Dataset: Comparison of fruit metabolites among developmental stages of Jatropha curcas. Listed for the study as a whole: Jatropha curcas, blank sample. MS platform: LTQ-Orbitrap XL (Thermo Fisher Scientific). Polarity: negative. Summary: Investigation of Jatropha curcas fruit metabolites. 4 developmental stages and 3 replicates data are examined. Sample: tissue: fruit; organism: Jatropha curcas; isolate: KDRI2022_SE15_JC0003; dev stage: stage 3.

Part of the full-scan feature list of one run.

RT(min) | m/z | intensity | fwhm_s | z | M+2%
0.95 | 199.078 | 7.1e4 | 11 | - | -
1.06 | 199.080 | 7.0e4 | 12 | - | -
1.15 | 348.109 | 6.9e4 | 27 | - | -
1.27 | 199.076 | 7.3e4 | 34 | - | -
1.54 | 164.950 | 2.0e5 | 250 | - | -
1.78 | 699.216 | 1.5e5 | 94 | - | -
1.84 | 349.098 | 7.7e4 | 62 | - | -
2.01 | 592.049 | 6.8e4 | 12 | - | -
2.19 | 206.972 | 9.9e4 | 48 | - | -
2.40 | 101.024 | 7.6e4 | 71 | - | -
2.55 | 199.075 | 8.1e4 | 28 | - | -
2.64 | 199.072 | 7.2e4 | 55 | - | -
2.78 | 199.070 | 6.9e4 | 32 | - | -
2.96 | 350.108 | 1.2e5 | 14 | - | -
3.47 | 257.175 | 9.3e4 | 89 | - | -
3.50 | 283.954 | 7.2e4 | 11 | - | -
3.52 | 266.964 | 5.8e5 | 215 | 1 | -
3.52 | 199.073 | 7.3e4 | 34 | - | -
3.61 | 199.074 | 7.5e4 | 12 | - | -
3.67 | 174.956 | 1.1e5 | 55 | - | -
3.79 | 281.957 | 1.1e5 | 59 | - | -
3.82 | 268.961 | 1.0e5 | 158 | - | -
3.88 | 349.098 | 8.3e4 | 59 | - | -
4.03 | 199.076 | 6.9e4 | 32 | - | -
4.09 | 444.089 | 1.3e5 | 201 | - | -
4.12 | 699.216 | 1.1e5 | 85 | - | -
4.14 | 208.063 | 1.5e5 | 76 | - | -
4.29 | 125.024 | 2.0e5 | 46 | - | -
4.32 | 265.970 | 9.8e4 | 25 | - | -
4.35 | 199.072 | 7.8e4 | 28 | - | -
4.35 | 223.959 | 7.3e4 | 25 | - | -
4.47 | 140.986 | 1.2e5 | 128 | - | -
4.68 | 636.045 | 2.0e5 | 9 | 1 | 75
4.68 | 750.025 | 1.4e5 | 9 | - | -
4.68 | 765.184 | 1.1e5 | 7 | 1 | -
4.68 | 148.949 | 1.0e5 | 12 | - | -
4.68 | 210.940 | 7.2e4 | 7 | - | -
4.71 | 560.901 | 2.4e5 | 25 | 1 | -
4.71 | 322.941 | 1.8e5 | 9 | 1 | -
4.71 | 752.021 | 8.5e4 | 12 | - | -
4.73 | 446.922 | 6.4e5 | 25 | 1 | 86
4.73 | 690.042 | 3.9e5 | 25 | 1 | 35
4.73 | 262.930 | 1.7e5 | 15 | - | -
4.73 | 563.900 | 1.1e5 | 10 | - | -
4.73 | 564.896 | 9.2e4 | 23 | - | -
4.73 | 622.881 | 7.6e4 | 9 | - | -
4.73 | 677.881 | 7.2e4 | 18 | - | -
4.76 | 476.918 | 1.3e5 | 16 | - | -
4.76 | 289.948 | 1.2e5 | 23 | - | -
4.76 | 264.927 | 8.9e4 | 23 | - | -
4.79 | 131.984 | 1.4e5 | 23 | - | -
4.79 | 789.867 | 1.3e5 | 14 | - | -
4.79 | 390.940 | 1.3e5 | 15 | - | -
4.79 | 646.392 | 1.1e5 | 16 | 2 | -
4.82 | 729.379 | 2.1e5 | 14 | - | -
4.82 | 1017.827 | 1.3e5 | 11 | - | -
4.82 | 815.865 | 1.2e5 | 13 | - | -
4.82 | 930.844 | 1.2e5 | 13 | 2 | -
4.82 | 676.878 | 9.2e4 | 21 | - | -
4.82 | 1074.319 | 8.2e4 | 10 | - | -
4.82 | 819.862 | 7.7e4 | 14 | - | -
4.82 | 428.916 | 7.6e4 | 14 | - | -
4.82 | 890.348 | 7.1e4 | 11 | - | -
4.82 | 1059.820 | 7.1e4 | 8 | 2 | -
4.84 | 702.882 | 2.0e5 | 13 | 2 | -
4.84 | 701.885 | 1.7e5 | 13 | 2 | -
4.84 | 618.892 | 1.6e5 | 18 | 1 | -
4.84 | 758.874 | 1.5e5 | 11 | - | -
4.84 | 842.859 | 1.3e5 | 13 | 2 | -
4.84 | 543.911 | 1.2e5 | 14 | - | -
4.84 | 660.889 | 9.7e4 | 15 | 2 | -
4.84 | 772.372 | 8.8e4 | 11 | - | -
4.84 | 996.836 | 7.9e4 | 8 | - | -
4.84 | 806.199 | 7.9e4 | 8 | - | -
4.84 | 542.895 | 7.5e4 | 13 | - | -
4.84 | 489.420 | 6.8e4 | 10 | - | -
4.84 | 836.194 | 6.7e4 | 10 | - | -
4.87 | 730.878 | 7.2e5 | 14 | 2 | -
4.87 | 615.899 | 6.6e5 | 18 | 2 | -
4.87 | 617.397 | 2.5e5 | 13 | 1 | -
4.87 | 672.389 | 2.4e5 | 14 | - | -
4.87 | 560.907 | 2.4e5 | 11 | - | -
4.87 | 615.399 | 2.0e5 | 16 | - | -
4.87 | 658.891 | 1.7e5 | 13 | - | -
4.87 | 772.872 | 1.7e5 | 14 | 2 | -
4.87 | 703.883 | 1.5e5 | 14 | 2 | -
4.87 | 829.862 | 1.5e5 | 10 | 2 | -
4.87 | 587.404 | 1.4e5 | 13 | - | -
4.87 | 1072.818 | 1.4e5 | 11 | 2 | -
4.87 | 873.855 | 1.3e5 | 11 | 2 | -
4.87 | 715.882 | 1.3e5 | 11 | 2 | -
4.87 | 671.889 | 1.2e5 | 14 | - | -
4.87 | 658.392 | 1.2e5 | 13 | - | -
4.87 | 786.369 | 1.1e5 | 15 | - | -
4.87 | 488.420 | 1.1e5 | 15 | - | -
4.87 | 589.401 | 1.1e5 | 13 | - | -
4.87 | 530.913 | 1.1e5 | 14 | 2 | -
4.87 | 1188.799 | 1.0e5 | 11 | 1 | -
4.87 | 875.852 | 1.0e5 | 10 | - | -
4.87 | 987.835 | 9.7e4 | 11 | 1 | 85
